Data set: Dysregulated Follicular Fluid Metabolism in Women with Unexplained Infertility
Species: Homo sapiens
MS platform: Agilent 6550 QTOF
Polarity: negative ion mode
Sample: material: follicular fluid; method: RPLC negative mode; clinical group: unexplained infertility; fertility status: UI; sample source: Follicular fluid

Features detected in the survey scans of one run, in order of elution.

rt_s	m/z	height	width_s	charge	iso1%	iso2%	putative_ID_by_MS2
638	709.4976	7.0e4	20	1	40	37
638	734.5300	1.8e4	27	-	-	-
638	626.4238	9.7e3	20	1	45	33
638	636.4533	8.0e3	24	1	46	-
642	735.5148	1.8e5	19	1	43	-
642	719.5259	6.4e4	20	1	39	-
642	557.4508	5.7e4	23	1	40	-
642	685.5209	3.7e4	19	1	40	-
642	659.5054	2.3e4	20	1	36	-
642	609.5000	8.2e3	23	1	48	-
642	533.4502	6.1e3	23	-	-	-
642	635.5136	5.8e3	19	-	-	-
646	559.4657	4.1e4	23	1	35	-
646	611.5172	2.4e4	19	1	36	-
646	733.5407	2.0e4	23	-	-	-
646	647.4926	1.5e4	19	1	40	39
646	673.5142	1.0e4	19	1	45	-
646	797.4885	6.6e3	15	-	-	-
646	535.4654	5.9e3	19	-	-	-
650	747.5557	4.6e5	19	1	42	-
650	737.5290	4.6e5	19	1	42	37
650	571.4909	1.0e5	19	1	38	39
650	687.5371	8.7e4	23	1	38	10
650	762.5010	3.0e4	19	-	-	-
650	714.4996	1.9e4	35	1	43	-
650	763.5278	1.8e4	22	-	-	-
650	561.4804	1.7e4	15	1	33	-
650	765.5326	1.3e4	22	-	-	-
650	537.4816	7.6e3	19	-	-	-
650	637.5299	7.6e3	19	-	-	-
650	805.5132	6.7e3	15	-	-	-
653	769.5111	4.3e4	18	1	49	49
653	723.5129	3.2e4	30	1	60	38
653	764.5161	2.6e4	26	-	-	-
653	800.5345	1.9e4	26	1	50	-
653	824.5356	1.9e4	26	1	54	-
653	814.5082	1.6e4	22	-	-	-
653	815.5227	8.4e3	18	-	-	-
653	698.5044	6.6e3	22	1	45	-
653	788.5176	5.8e3	19	-	-	-
657	745.5139	1.7e5	15	1	57	-
657	599.5221	9.3e4	22	1	38	33
657	722.5080	3.1e4	22	-	-	-
657	465.2988	2.3e4	26	1	34	8
657	817.6019	1.1e4	15	-	-	-
657	842.6170	1.1e4	18	1	55	-
657	716.5139	8.3e3	39	-	-	-
657	755.5313	5.4e3	26	-	-	-
661	826.5528	2.2e5	27	1	45	-
661	816.5241	1.5e5	27	1	44	-
661	844.6340	7.7e4	19	1	46	49
661	766.5306	6.4e4	23	1	45	34
661	742.5313	5.4e4	27	1	43	-
661	850.5512	4.6e4	27	1	50	-
661	750.5353	4.0e4	23	1	43	22
661	818.6144	3.4e4	16	-	-	-
661	721.5095	3.3e4	18	-	-	-
661	840.5230	3.1e4	27	1	51	-
661	790.5271	1.9e4	20	-	-	-
661	860.6279	1.6e4	18	1	51	60
661	774.5320	1.3e4	34	-	-	-
661	753.5213	6.1e3	34	-	-	-
661	653.4845	6.0e3	19	-	-	-
664	802.5533	3.8e5	28	1	43	-
664	792.5249	2.5e5	32	1	41	54
664	729.5151	1.9e4	19	1	55	-
664	627.5521	1.5e4	20	1	48	44
664	776.5417	1.4e4	27	1	44	-
664	731.5238	1.3e4	23	1	42	-
664	680.5661	1.2e4	19	1	42	-
664	820.6160	1.2e4	15	1	42	-
664	726.5323	1.0e4	27	-	-	-
664	509.3268	7.5e3	20	1	27	-
664	629.4831	6.8e3	20	-	-	-
664	656.5650	6.8e3	16	-	-	-
664	655.4962	6.1e3	20	-	-	-
668	828.5664	1.4e5	28	1	40	-
668	818.5338	1.1e5	32	1	41	-
668	682.5828	5.9e4	20	1	41	49
668	852.5652	3.7e4	28	1	46	-
668	842.5334	3.1e4	32	1	47	-
668	769.6119	6.6e3	36	1	53	-
668	810.5464	6.3e3	33	1	58	-
673	804.5665	1.5e5	29	1	39	11
673	744.5431	1.5e4	37	-	-	-
673	838.5817	1.3e4	26	1	48	-
673	778.5520	1.3e4	21	1	55	39
673	837.5704	1.1e4	21	-	-	-
673	812.5644	8.2e3	29	1	46	42
677	857.5105	8.5e4	26	1	42	-
677	833.5106	5.7e4	26	1	46	-
677	835.5251	4.4e4	25	1	42	-
677	859.5230	4.0e4	26	1	42	-
677	883.5240	2.6e4	26	1	53	-	PI 38:5, C47H81O13P [M-H]-
677	881.5092	7.1e3	26	1	54	-
682	830.5831	1.4e5	29	1	42	22
682	820.5525	1.1e5	29	1	43	42
682	854.5826	7.2e4	25	1	51	-
682	844.5530	5.4e4	29	1	51	-
682	878.5795	1.1e4	25	1	52	-
682	770.5562	1.1e4	29	-	-	-
682	868.5517	8.4e3	34	1	65	106
682	871.5425	5.8e3	26	-	-	-
685	885.5422	4.0e5	25	1	49	21	PI 38:4, C47H83O13P [M-H]-
685	861.5411	1.2e5	25	1	44	22
685	856.5990	4.5e4	29	-	-	-
685	846.5645	4.2e4	34	-	-	-
685	855.6470	3.4e4	36	1	75	-
685	834.6997	2.3e4	21	1	57	-
685	803.6171	1.2e4	20	-	-	-
685	880.5934	8.8e3	29	1	59	-
685	909.5400	8.8e3	29	1	55	-
690	829.6319	2.5e4	30	-	-	-
690	819.6032	2.3e4	34	-	-	-
690	836.7107	1.9e4	21	1	49	-
690	793.5859	1.1e4	25	-	-	-
690	838.7221	1.0e4	16	1	49	-
690	911.5531	9.4e3	29	1	50	-
693	845.6203	4.1e4	31	1	59	-
693	795.6263	6.4e3	25	-	-	-
693	843.6463	6.1e3	36	-	-	-
698	944.8089	3.1e4	17	1	55	82
698	821.6105	1.9e4	40	-	-	-
698	831.6477	1.5e4	26	-	-	-
698	918.7921	8.4e3	17	1	61	-
702	857.6650	9.6e4	31	1	51	19
702	797.6434	1.2e4	44	1	48	20
707	847.6364	1.3e5	44	1	49	43
719	218.0272	2.0e4	21	-	-	-
719	219.0230	1.7e4	29	-	-	-
719	217.0285	9.8e3	27	-	-	-
719	851.6449	9.4e3	73	1	35	-
719	835.6292	5.5e3	77	1	50	42
722	262.0336	9.5e3	24	-	-	-
722	261.0360	6.2e3	29	-	-	-
725	263.0283	7.3e3	26	-	-	-
729	205.0082	6.2e3	47	-	-	-
739	905.5895	6.7e3	124	-	-	-
748	907.5944	6.2e3	91	1	52	-
767	601.5194	6.0e3	251	-	-	-
787	583.2481	8.2e3	253	1	38	-
797	304.9891	5.3e3	120	-	-	-
807	854.5793	7.7e3	59	-	-	-
817	266.9825	7.3e3	89	-	-	-
852	766.5281	5.5e3	276	1	56	-
865	792.5227	7.1e4	265	-	-	-
865	843.5347	5.7e3	261	-	-	-
871	742.5294	8.1e3	271	1	43	-
871	852.5628	6.1e3	265	1	51	-
875	816.5217	3.9e4	265	1	47	-
875	821.5538	2.0e4	257	-	-	-
875	854.5628	1.1e4	219	-	-	-
875	805.5664	7.8e3	271	-	-	-
885	852.4858	8.4e3	245	-	-	-
890	818.5322	3.9e4	265	1	45	-
890	804.5631	2.0e4	269	-	-	-
890	282.9836	6.1e3	66	-	-	-
894	848.5730	7.5e3	71	-	-	-
899	844.5499	2.2e4	253	-	-	-
903	820.5495	4.4e4	257	-	-	-
903	846.5613	1.6e4	253	-	-	-
903	840.5210	1.1e4	265	-	-	-
903	829.5674	8.1e3	276	-	-	-
903	246.9941	6.2e3	248	-	-	-
903	876.4861	5.6e3	248	-	-	-
908	794.5310	5.3e4	265	1	39	-
908	842.5312	1.2e4	261	-	-	-
908	855.5723	6.5e3	230	-	-	-
912	826.5496	1.9e4	274	-	-	-
912	822.5560	1.8e4	257	1	41	-
912	845.5556	1.1e4	262	-	-	-
912	878.5050	6.7e3	240	1	55	-
917	830.5790	2.0e4	235	1	48	-
921	793.5255	3.0e4	266	-	-	-
921	828.5630	1.7e4	271	-	-	-
921	278.9856	5.8e3	146	-	-	-
926	796.5354	1.5e4	265	1	37	-
926	374.9915	6.6e3	240	-	-	-
926	841.5242	5.6e3	265	-	-	-
930	164.8336	4.6e4	312	-	-	-
930	244.9868	5.9e3	51	-	-	-
935	166.8314	1.6e4	245	-	-	-
935	573.4881	7.4e3	253	-	-	-
935	342.9903	6.8e3	275	-	-	-
935	232.9815	5.7e3	240	-	-	-
939	850.4810	8.7e3	248	-	-	-
939	316.9876	6.3e3	240	-	-	-
945	572.4929	7.7e3	253	-	-	-
945	436.9972	5.5e3	278	-	-	-
949	280.9893	6.0e3	246	-	-	-
949	282.9964	5.3e3	56	-	-	-
959	416.9948	6.0e3	240	-	-	-
964	571.4898	2.1e4	253	-	-	-
968	599.5208	1.8e4	255	1	39	-
979	130.8858	5.4e3	236	-	-	-
984	144.8663	2.4e4	63	-	-	-
984	146.8633	2.2e4	167	-	-	-
984	352.9898	5.5e3	264	-	-	-
989	160.8385	1.2e5	346	1	4	102
989	848.6300	1.9e4	115	-	-	-
